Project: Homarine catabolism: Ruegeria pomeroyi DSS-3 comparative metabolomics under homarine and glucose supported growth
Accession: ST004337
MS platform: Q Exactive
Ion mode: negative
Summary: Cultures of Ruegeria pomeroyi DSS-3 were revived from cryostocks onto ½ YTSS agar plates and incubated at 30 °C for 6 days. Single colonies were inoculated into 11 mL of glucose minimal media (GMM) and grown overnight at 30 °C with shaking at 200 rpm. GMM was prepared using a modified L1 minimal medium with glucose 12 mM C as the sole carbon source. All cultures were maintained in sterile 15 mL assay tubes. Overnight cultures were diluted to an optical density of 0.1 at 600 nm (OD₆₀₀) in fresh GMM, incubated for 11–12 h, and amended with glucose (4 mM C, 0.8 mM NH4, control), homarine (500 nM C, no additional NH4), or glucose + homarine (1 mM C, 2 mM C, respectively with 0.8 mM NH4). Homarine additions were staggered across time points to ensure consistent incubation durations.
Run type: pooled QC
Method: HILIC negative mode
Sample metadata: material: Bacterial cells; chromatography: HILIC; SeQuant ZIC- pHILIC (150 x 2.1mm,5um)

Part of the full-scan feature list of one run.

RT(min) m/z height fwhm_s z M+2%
3.67 138.0661 8.2e4 4 - -
3.67 186.0776 8.1e4 1 - -
3.67 134.0712 6.7e4 1 - -
3.67 162.0663 6.0e4 2 - -
3.67 82.0397 3.6e5 1 - -
3.67 65.0132 3.1e5 1 - -
3.67 92.0241 3.0e5 1 - -
3.67 121.0507 1.7e5 2 - -
3.67 136.0504 1.6e5 1 - -
3.67 133.0508 1.6e5 1 - -
3.67 130.0398 1.5e5 1 - -
3.67 148.0505 1.3e5 1 - -
3.67 163.0615 1.2e5 2 - -
3.67 124.0504 1.1e5 2 - -
3.67 147.0665 1.1e5 1 - -
3.67 66.0084 1.1e5 1 - -
3.67 107.0238 1.0e5 1 - -
3.67 111.0550 1.0e5 2 - -
3.67 122.0347 8.7e4 2 - -
3.67 108.0190 6.3e4 2 - -
3.67 175.0616 6.3e4 2 - -
3.67 146.0712 6.1e4 3 - -
3.67 149.0457 5.9e4 1 - -
3.69 168.9985 7.5e4 21 - -
3.70 98.9477 3.8e5 2 - -
3.70 168.0657 1.1e5 12 - -
3.71 98.9477 3.8e5 2 - -
3.73 100.9843 6.2e4 54 - -
3.74 61.0169 9.6e4 4 - -
3.74 61.1153 6.6e4 4 - -
3.75 110.0347 1.4e5 5 - -
3.75 65.9972 1.3e5 2 - -
3.75 66.0085 8.4e4 2 - -
3.75 122.0347 6.7e4 3 - -
3.76 61.0010 7.0e4 3 - -
3.77 98.9477 3.9e5 1 - -
3.78 61.0170 7.6e4 2 - -
3.81 98.9477 3.7e5 2 - -
3.82 61.0009 6.5e4 2 - -
3.83 61.0164 8.5e4 3 - -
3.84 207.0656 4.0e5 6 - -
3.85 98.9477 3.8e5 2 - -
3.85 163.0754 8.8e4 5 - -
3.86 61.0163 8.8e4 1 - -
3.88 155.9459 6.0e4 36 - -
3.89 98.9477 4.0e5 7 - -
3.91 61.0167 1.0e5 2 - -
3.92 232.9241 2.3e5 64 - -
3.92 103.0387 1.7e5 5 - -
3.92 116.9273 1.1e5 19 - -
3.92 101.0231 8.7e4 43 - -
3.93 174.9538 1.2e5 38 - -
3.96 61.0164 8.7e4 2 - -
3.97 61.0170 7.2e4 4 - -
3.99 61.0160 7.3e4 1 - -
4.00 98.9477 3.8e5 3 - -
4.00 292.8912 1.0e5 42 - -
4.01 112.9843 9.2e4 44 - -
4.01 121.0507 1.7e5 3 - -
4.01 175.0616 6.9e4 2 - -
4.02 98.9477 3.9e5 1 - -
4.02 105.0445 1.0e5 6 - -
4.03 82.0400 3.0e5 2 - -
4.03 65.0132 2.9e5 2 - -
4.03 68.0129 1.6e5 3 - -
4.03 107.0431 1.6e5 3 - -
4.03 66.0084 1.1e5 3 - -
4.03 122.0347 9.1e4 2 - -
4.03 131.0352 8.5e4 3 - -
4.03 78.9656 8.4e4 107 - -
4.03 138.0661 8.1e4 3 - -
4.03 111.0187 8.0e4 15 - -
4.03 97.0394 7.3e4 3 - -
4.03 93.0081 6.2e4 2 - -
4.04 96.9588 1.0e5 1 - -
4.05 98.9477 4.0e5 2 - -
4.05 310.9018 1.3e5 66 - -
4.06 98.0234 8.3e4 78 - -
4.06 96.9761 4.0e5 29 - -
4.06 98.9477 3.8e5 5 - -
4.08 61.0166 6.4e4 3 - -
4.09 61.0012 6.3e4 3 - -
4.10 131.0352 1.1e5 2 - -
4.11 61.0167 9.5e4 2 - -
4.14 66.0084 7.0e4 1 - -
4.14 105.0445 1.0e5 2 - -
4.17 96.9761 3.6e5 2 - -
4.17 61.0166 8.2e4 2 - -
4.18 105.0445 7.8e4 1 - -
4.19 105.0445 1.1e5 1 - -
4.19 61.0162 6.4e4 1 - -
4.21 121.0507 1.2e5 1 - -
4.21 136.0505 9.5e4 3 - -
4.21 66.0084 8.7e4 1 - -
4.21 133.0509 8.5e4 2 - -
4.21 171.0666 6.6e4 2 - -
4.21 147.0665 6.3e4 3 - -
4.22 92.0241 1.7e5 4 - -
4.23 61.0163 7.4e4 2 - -
4.24 78.9656 8.8e4 30 - -
4.25 61.0167 1.8e5 1 - -
4.27 145.0508 1.8e5 1 - -
4.27 133.0508 1.2e5 1 - -
4.27 163.0615 7.8e4 1 - -
4.28 61.0006 1.0e5 11 - -
4.29 214.0799 8.2e4 26 - -
4.33 96.9761 3.7e5 14 - -
4.33 313.9307 1.9e5 33 - -
4.35 61.0165 1.8e5 2 - -
4.36 214.0798 9.0e4 16 - -
4.36 61.0172 1.8e5 2 - -
4.36 107.0431 1.5e5 1 - -
4.36 105.0445 1.4e5 4 - -
4.36 118.0398 9.9e4 1 - -
4.37 61.1154 7.0e4 4 - -
4.37 98.9477 3.6e5 9 - -
4.38 235.9531 3.4e5 29 - -
4.40 146.9649 2.7e5 23 - -
4.40 126.9038 9.8e4 16 - -
4.40 147.9619 8.3e4 19 - -
4.40 96.9835 1.1e5 48 - -
4.43 61.0165 9.6e4 2 - -
4.44 91.0288 3.0e5 5 - -
4.44 92.0241 1.9e5 12 - -
4.44 120.0555 1.9e5 8 - -
4.44 130.0399 1.5e5 2 - -
4.44 121.0507 1.4e5 3 - -
4.44 133.0508 1.3e5 6 - -
4.44 171.0666 1.1e5 2 - -
4.44 163.0615 1.0e5 2 - -
4.44 157.0510 9.5e4 1 - -
4.44 122.0347 7.7e4 8 - -
4.44 175.0616 7.0e4 3 - -
4.46 61.0170 1.4e5 4 - -
4.47 145.0509 1.7e5 8 - -
4.47 61.0164 1.3e5 2 - -
4.47 118.0398 1.2e5 1 - -
4.47 131.0351 1.2e5 1 - -
4.47 66.0084 9.3e4 1 - -
4.47 186.0776 8.7e4 1 - -
4.47 159.0666 8.6e4 4 - -
4.47 177.0772 6.2e4 1 - -
4.48 61.0006 1.1e5 15 - -
4.48 61.1153 7.2e4 2 - -
4.51 96.9588 8.1e4 1 - -
4.53 105.0445 1.0e5 6 - -
4.53 147.0665 6.1e4 3 - -
4.53 178.0803 6.8e4 33 - -
4.54 98.9477 3.6e5 4 - -
4.55 180.0934 1.3e5 32 - -
4.56 134.0460 2.9e5 6 - -
4.58 98.9477 3.8e5 3 - -
4.58 261.0960 1.2e5 34 - -
4.58 61.0166 1.1e5 4 - -
4.60 61.0172 9.7e4 2 - -
4.60 107.0431 1.4e5 2 - -
4.60 133.0508 1.2e5 2 - -
4.60 131.0351 8.2e4 1 - -
4.61 159.0666 6.6e4 3 - -
4.61 98.9477 3.6e5 2 - -
4.62 132.0555 2.5e5 2 - -
4.62 171.0667 7.7e4 2 - -
4.62 147.0665 7.0e4 3 - -
4.62 121.0507 1.5e5 2 - -
4.62 135.0964 6.9e4 29 - -
4.63 180.0895 6.7e4 29 - -
4.65 61.0166 6.1e4 3 - -
4.66 132.0555 2.1e5 4 1 -
4.66 96.9588 1.1e5 2 - -
4.66 130.0399 1.0e5 2 - -
4.70 122.0346 6.1e4 2 - -
4.70 105.0445 1.4e5 2 - -
4.72 164.0645 1.2e5 42 - -
4.73 66.0084 6.0e4 6 - -
4.74 110.0347 9.8e4 7 - -
4.74 122.0347 6.6e4 2 - -
4.75 61.0169 6.3e4 3 - -
4.77 61.0164 6.0e4 1 - -
4.79 61.0163 6.6e4 1 - -
4.79 98.9477 3.5e5 2 - -
4.79 61.0171 1.0e5 1 - -
4.83 105.0444 1.0e5 1 - -
4.83 61.0159 6.9e4 2 - -
4.84 107.0352 3.6e5 1 1 -
4.84 91.0288 2.7e5 8 - -
4.84 130.0399 1.1e5 2 - -
4.84 148.0505 8.8e4 2 - -
4.84 171.0667 7.3e4 2 - -
4.84 90.0084 6.1e4 1 - -
4.85 61.0167 1.3e5 2 - -
4.85 104.0421 6.2e4 45 - -
4.86 61.0174 8.7e4 1 - -
4.88 61.0012 6.3e4 1 - -
4.89 105.0445 9.0e4 1 - -
4.90 135.0494 7.4e4 22 - -
4.92 61.1153 6.6e4 3 - -
4.95 61.0165 1.1e5 1 - -
4.95 91.0288 3.2e5 3 - -
4.95 132.0555 2.6e5 4 1 -
4.95 145.0508 1.4e5 4 - -
